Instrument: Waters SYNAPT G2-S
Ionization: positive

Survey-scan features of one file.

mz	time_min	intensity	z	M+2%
183.061	10.22	3.1e2	-	-
175.098	10.22	2.8e2	-	-
472.811	10.22	2.7e2	-	-
454.829	10.22	2.4e2	-	-
339.285	10.30	8.0e2	-	-
221.162	10.30	4.2e2	-	-
384.747	10.30	3.2e2	-	-
420.881	10.30	3.1e2	-	-
559.092	10.30	3.1e2	-	-
558.091	10.30	2.9e2	-	-
361.145	10.35	1.8e3	-	-
216.127	10.35	5.1e2	-	-
301.165	10.35	4.9e2	-	-
103.076	10.35	3.5e2	-	-
152.107	10.35	3.0e2	-	-
126.091	10.35	2.5e2	-	-
725.295	10.35	2.4e2	-	-
405.171	10.41	1.1e3	-	-
201.073	10.41	1.0e3	-	-
180.113	10.41	4.3e2	-	-
414.212	10.41	3.7e2	-	-
194.129	10.41	3.6e2	-	-
174.103	10.41	3.4e2	-	-
399.245	10.41	2.6e2	-	-
164.118	10.49	6.4e2	-	-
280.096	10.49	4.1e2	-	-
124.075	10.49	4.0e2	-	-
198.051	10.49	3.9e2	-	-
157.084	10.49	3.5e2	-	-
373.219	10.49	3.4e2	-	-
761.564	10.49	2.9e2	-	-
435.169	10.49	2.7e2	-	-
134.096	10.49	2.6e2	-	-
327.380	10.49	2.3e2	-	-
549.194	10.49	2.2e2	-	-
273.166	10.55	2.0e3	1	-
189.113	10.55	5.8e2	-	-
247.166	10.55	5.3e2	-	-
234.893	10.55	4.2e2	-	-
274.097	10.55	4.2e2	-	-
504.842	10.55	3.1e2	-	-
350.272	10.55	2.5e2	-	-
191.117	10.55	2.3e2	-	-
429.238	10.63	3.0e3	1	-
137.107	10.63	1.0e3	-	-
414.268	10.63	9.2e2	-	-
136.021	10.63	5.4e2	-	-
167.083	10.63	3.7e2	-	-
362.149	10.63	3.7e2	-	-
192.137	10.63	3.5e2	-	-
304.300	10.63	3.5e2	-	-
505.166	10.63	3.4e2	-	-
277.104	10.63	3.4e2	-	-
195.123	10.63	3.3e2	-	-
766.757	10.63	2.1e2	-	-
156.080	10.63	2.1e2	-	-
208.144	10.63	2.0e2	-	-
218.139	10.63	1.7e2	-	-
310.908	10.68	5.9e2	-	-
135.003	10.68	4.8e2	-	-
114.092	10.68	3.6e2	-	-
420.884	10.68	2.8e2	-	-
178.131	10.68	2.3e2	-	-
126.078	10.68	2.3e2	-	-
232.153	10.68	2.2e2	-	-
351.098	10.76	1.2e3	-	-
553.377	10.76	1.1e3	-	-
136.087	10.76	6.0e2	-	-
305.155	10.76	5.1e2	-	-
201.109	10.76	3.4e2	-	-
165.048	10.76	3.2e2	-	-
178.097	10.76	2.8e2	-	-
792.761	10.76	2.5e2	-	-
259.093	10.76	2.3e2	-	-
145.986	10.76	2.2e2	-	-
317.119	10.82	2.9e3	-	-
638.212	10.82	2.1e3	-	-
182.057	10.82	2.0e3	-	-
436.856	10.82	4.7e2	-	-
286.950	10.82	3.0e2	-	-
179.153	10.82	2.0e2	-	-
315.179	10.88	7.0e2	-	-
243.123	10.88	5.7e2	-	-
147.092	10.88	4.7e2	-	-
817.666	10.88	2.4e2	-	-
130.159	10.88	2.3e2	-	-
209.139	10.88	2.3e2	-	-
634.871	10.88	2.1e2	-	-
215.125	10.96	2.3e3	-	-
151.123	10.96	5.4e2	-	-
150.090	10.96	3.8e2	-	-
127.087	10.96	3.1e2	-	-
438.856	10.96	2.2e2	-	-
151.097	10.96	1.8e2	-	-
457.269	11.01	3.0e3	1	-
441.295	11.01	2.3e3	-	-
279.092	11.01	2.0e3	-	-
650.847	11.01	5.1e2	-	-
220.112	11.01	4.1e2	-	-
366.239	11.01	3.8e2	-	-
174.088	11.01	3.7e2	-	-
262.180	11.01	2.9e2	-	-
150.977	11.01	2.9e2	-	-
536.163	11.01	2.9e2	-	-
245.099	11.09	1.1e3	-	-
303.105	11.09	4.1e2	-	-
232.169	11.09	2.9e2	-	-
183.062	11.09	2.5e2	-	-
435.164	11.09	2.5e2	-	-
207.123	11.09	2.1e2	-	-
381.108	11.15	7.2e2	-	-
125.071	11.15	6.3e2	-	-
383.123	11.15	5.2e2	-	-
245.136	11.15	4.3e2	-	-
214.114	11.15	3.3e2	-	-
430.387	11.15	2.6e2	-	-
139.098	11.23	5.2e2	-	-
562.791	11.23	3.7e2	-	-
834.738	11.23	3.7e2	-	-
609.255	11.23	2.8e2	-	-
329.157	11.23	2.5e2	-	-
134.097	11.23	2.4e2	-	-
836.738	11.23	2.2e2	-	-
334.095	11.23	2.2e2	-	-
359.200	11.23	2.1e2	-	-
331.207	11.29	7.4e2	-	-
311.256	11.29	5.3e2	-	-
436.859	11.29	4.5e2	-	-
154.097	11.29	3.8e2	-	-
182.190	11.29	3.7e2	-	-
718.831	11.29	3.0e2	-	-
380.898	11.29	2.9e2	-	-
389.251	11.29	2.5e2	-	-
663.452	11.34	1.6e3	-	-
677.434	11.34	8.0e2	-	-
220.110	11.34	4.8e2	-	-
259.114	11.34	4.8e2	-	-
426.821	11.34	3.9e2	-	-
698.765	11.34	3.8e2	-	-
368.423	11.34	3.2e2	-	-
420.880	11.34	2.5e2	-	-
617.244	11.34	2.5e2	-	-
259.151	11.42	4.0e2	-	-
611.183	11.42	3.6e2	-	-
190.132	11.42	3.5e2	-	-
124.076	11.42	2.8e2	-	-
215.089	11.48	5.9e2	-	-
167.117	11.48	5.5e2	-	-
161.107	11.48	3.7e2	-	-
400.218	11.48	2.7e2	-	-
287.144	11.48	2.6e2	-	-
181.131	11.48	1.5e2	-	-
160.097	11.56	4.0e2	-	-
509.198	11.56	3.7e2	-	-
152.108	11.56	2.0e2	-	-
357.112	11.56	1.8e2	-	-
181.072	11.56	1.5e2	-	-
138.066	11.56	1.4e2	-	-
227.125	11.61	5.4e2	-	-
350.264	11.61	4.6e2	-	-
230.138	11.61	3.8e2	-	-
421.229	11.61	3.1e2	-	-
188.118	11.61	3.0e2	-	-
588.803	11.61	3.0e2	-	-
236.170	11.61	2.9e2	-	-
558.095	11.61	2.7e2	-	-
436.853	11.61	2.6e2	-	-
189.102	11.61	2.5e2	-	-
485.300	11.69	6.0e2	-	-
610.189	11.69	3.3e2	-	-
100.076	11.69	3.1e2	-	-
357.238	11.69	3.0e2	-	-
341.267	11.69	2.8e2	-	-
163.086	11.69	2.6e2	-	-
565.230	11.69	2.3e2	-	-
191.028	11.69	1.9e2	-	-
357.146	11.75	8.3e2	-	-
373.120	11.75	7.1e2	-	-
780.145	11.75	5.3e2	-	-
389.094	11.75	4.8e2	-	-
465.170	11.75	4.7e2	-	-
653.283	11.75	4.0e2	-	-
153.113	11.75	3.8e2	-	-
150.977	11.75	3.7e2	-	-
164.143	11.75	2.6e2	-	-
182.130	11.75	2.1e2	-	-
377.175	11.75	2.0e2	-	-
251.124	11.75	1.9e2	-	-
779.148	11.81	8.0e2	1	91
152.118	11.81	6.9e2	-	-
384.843	11.81	6.0e2	-	-
758.216	11.81	5.4e2	-	-
337.233	11.81	3.9e2	-	-
152.082	11.81	3.8e2	-	-
548.819	11.81	2.9e2	-	-
630.781	11.89	4.0e2	-	-
181.113	11.89	3.5e2	-	-
160.086	11.89	3.5e2	-	-
352.101	11.89	3.3e2	-	-
572.832	11.89	3.1e2	-	-
304.298	11.89	3.0e2	-	-
191.117	11.89	2.8e2	-	-
121.077	11.89	2.5e2	-	-
133.087	11.89	2.3e2	-	-
700.763	11.89	2.1e2	-	-
438.852	11.89	2.0e2	-	-
639.260	11.94	3.8e2	-	-
138.091	11.94	3.6e2	-	-
147.091	11.94	3.2e2	-	-
656.791	11.94	2.9e2	-	-
231.099	11.94	2.8e2	-	-
245.113	11.94	2.7e2	-	-
261.072	11.94	2.5e2	-	-
162.127	11.94	2.2e2	-	-
208.110	11.94	2.2e2	-	-
125.107	12.02	2.2e3	-	-
230.247	12.02	6.8e2	-	-
417.113	12.02	3.3e2	-	-
136.049	12.02	3.2e2	-	-
305.158	12.02	3.2e2	-	-
221.073	12.02	2.8e2	-	-
329.207	12.02	2.1e2	-	-
360.361	12.02	2.0e2	-	-
259.093	12.02	2.0e2	-	-
782.725	12.02	1.9e2	-	-
266.841	12.02	1.7e2	-	-
239.088	12.08	4.3e2	-	-
149.107	12.08	4.3e2	-	-
221.163	12.08	3.8e2	-	-
834.733	12.08	3.7e2	-	-
198.051	12.08	3.1e2	-	-
549.191	12.08	2.8e2	-	-
103.076	12.16	4.6e2	-	-
261.126	12.16	4.0e2	-	-
194.124	12.16	3.8e2	-	-
843.680	12.16	3.2e2	-	-
845.689	12.16	3.1e2	-	-
166.134	12.16	3.1e2	-	-
356.190	12.16	2.6e2	-	-
255.976	12.16	2.3e2	-	-
181.096	12.16	2.1e2	-	-
163.123	12.21	3.9e2	-	-
400.817	12.21	3.5e2	-	-
395.878	12.21	2.5e2	-	-
167.090	12.21	2.4e2	-	-
696.008	12.21	2.3e2	-	-
258.137	12.21	2.3e2	-	-
206.130	12.21	2.1e2	-	-
373.088	12.21	1.6e2	-	-
376.214	12.27	5.7e2	-	-
414.212	12.27	3.1e2	-	-
370.867	12.27	3.0e2	-	-
178.098	12.27	2.7e2	-	-
204.112	12.27	2.7e2	-	-
141.102	12.27	2.6e2	-	-
368.423	12.27	2.5e2	-	-
520.819	12.27	2.3e2	-	-
308.207	12.27	2.2e2	-	-
138.103	12.35	1.2e3	-	-
139.086	12.35	5.1e2	-	-
240.002	12.35	4.6e2	-	-
180.113	12.35	4.5e2	-	-
366.136	12.35	4.0e2	-	-
317.050	12.35	3.0e2	-	-
177.138	12.35	2.6e2	-	-
646.754	12.35	2.3e2	-	-
245.115	12.35	2.0e2	-	-
262.113	12.35	2.0e2	-	-
448.886	12.35	1.6e2	-	-
130.065	12.41	6.2e2	-	-
165.102	12.41	4.4e2	-	-
530.855	12.41	3.8e2	-	-
464.857	12.41	3.2e2	-	-
327.381	12.41	3.1e2	-	-
290.847	12.41	2.9e2	-	-
808.741	12.41	2.7e2	-	-
192.149	12.41	2.1e2	-	-
776.786	12.41	2.0e2	-	-
152.062	12.41	1.9e2	-	-
259.902	12.41	1.7e2	-	-
377.119	12.48	1.2e3	-	-
761.560	12.48	5.7e2	-	-
230.249	12.48	5.0e2	-	-
100.076	12.48	2.8e2	-	-
430.390	12.48	2.7e2	-	-
150.103	12.54	9.9e2	-	-
289.067	12.54	8.1e2	-	-
818.764	12.54	5.8e2	-	-
192.113	12.54	4.9e2	-	-
108.081	12.54	4.6e2	-	-
259.117	12.54	4.6e2	-	-
153.102	12.54	4.5e2	-	-
271.184	12.54	4.5e2	-	-
398.240	12.54	3.6e2	-	-
355.286	12.54	3.4e2	-	-
195.122	12.54	3.1e2	-	-
536.789	12.54	2.5e2	-	-
366.241	12.54	2.4e2	-	-
150.090	12.54	2.3e2	-	-
421.145	12.62	1.0e3	-	-
303.104	12.62	6.6e2	-	-
175.132	12.62	5.5e2	-	-
179.118	12.62	4.5e2	-	-
356.191	12.62	4.0e2	-	-
317.045	12.62	2.8e2	-	-
718.837	12.62	2.6e2	-	-
349.127	12.62	1.6e2	-	-
249.048	12.68	4.7e2	-	-
174.081	12.68	4.1e2	-	-
347.132	12.68	4.0e2	-	-
461.140	12.68	3.8e2	-	-
135.003	12.68	3.7e2	-	-
285.204	12.68	3.0e2	-	-
817.661	12.68	2.9e2	-	-
199.094	12.68	2.5e2	-	-
577.244	12.68	2.4e2	-	-
768.750	12.68	2.2e2	-	-
243.084	12.68	2.1e2	-	-
385.291	12.68	1.9e2	-	-
123.092	12.74	1.7e3	-	-
233.078	12.74	9.0e2	-	-
311.254	12.74	5.9e2	-	-
297.241	12.74	5.2e2	-	-
201.111	12.74	5.0e2	-	-
831.679	12.74	4.8e2	-	-
166.108	12.74	4.7e2	-	-
373.218	12.74	3.0e2	-	-
313.233	12.74	2.0e2	-	-
333.093	12.81	1.4e3	1	-
290.073	12.81	1.0e3	-	-
365.134	12.81	1.0e3	-	-
332.329	12.81	6.8e2	-	-
354.283	12.81	5.6e2	-	-
333.153	12.81	4.6e2	-	-
274.169	12.81	4.2e2	-	-
175.123	12.81	3.5e2	-	-
240.004	12.81	3.5e2	-	-
400.214	12.81	3.2e2	-	-
259.079	12.81	2.5e2	-	-
181.116	12.81	2.1e2	-	-
438.859	12.81	1.9e2	-	-
113.071	12.81	1.8e2	-	-
271.151	12.87	6.8e2	-	-
151.087	12.87	4.0e2	-	-
612.185	12.87	3.6e2	-	-
152.022	12.87	3.3e2	-	-
208.114	12.87	2.6e2	-	-
639.258	12.87	2.6e2	-	-
232.169	12.87	2.5e2	-	-
141.983	12.87	2.3e2	-	-
162.102	12.95	1.2e3	-	-
467.201	12.95	3.5e2	-	-
378.124	12.95	3.2e2	-	-
505.166	12.95	3.1e2	-	-
159.091	12.95	2.0e2	-	-
122.096	13.01	1.2e3	-	-
189.051	13.01	4.0e2	-	-
637.243	13.01	3.5e2	-	-
162.112	13.01	2.8e2	-	-
359.202	13.01	2.5e2	-	-
111.092	13.09	1.3e3	-	-
179.063	13.09	1.2e3	-	-
301.161	13.09	7.9e2	-	-
381.109	13.09	6.9e2	-	-
139.123	13.09	6.7e2	-	-
118.065	13.09	4.6e2	-	-
280.095	13.09	4.4e2	-	-
133.076	13.09	3.8e2	-	-
366.237	13.09	3.8e2	-	-
166.949	13.09	3.2e2	-	-
247.166	13.14	2.8e3	-	-
165.113	13.14	2.7e3	-	-
125.082	13.14	2.4e3	1	-
257.136	13.14	9.1e2	-	-
166.097	13.14	9.0e2	-	-
109.076	13.14	8.7e2	-	-
315.176	13.14	8.3e2	-	-
231.122	13.14	8.0e2	-	-
147.092	13.14	4.8e2	-	-
206.139	13.14	4.7e2	-	-
172.094	13.14	3.5e2	-	-
400.815	13.14	3.3e2	-	-
172.111	13.14	3.1e2	-	-
259.114	13.14	2.8e2	-	-
220.145	13.14	2.3e2	-	-
375.212	13.20	2.2e3	-	-
146.980	13.20	2.0e3	-	-
682.796	13.20	1.1e3	-	-
107.060	13.20	9.9e2	-	-
177.114	13.20	6.8e2	-	-
168.112	13.20	5.4e2	-	-
251.047	13.20	4.7e2	-	-
441.296	13.20	4.1e2	-	-
182.129	13.20	4.0e2	-	-
609.260	13.20	3.7e2	-	-
435.165	13.20	3.6e2	-	-
245.114	13.20	2.9e2	-	-
337.233	13.20	2.6e2	-	-
105.954	13.28	2.9e3	-	-
128.144	13.28	2.7e3	-	-
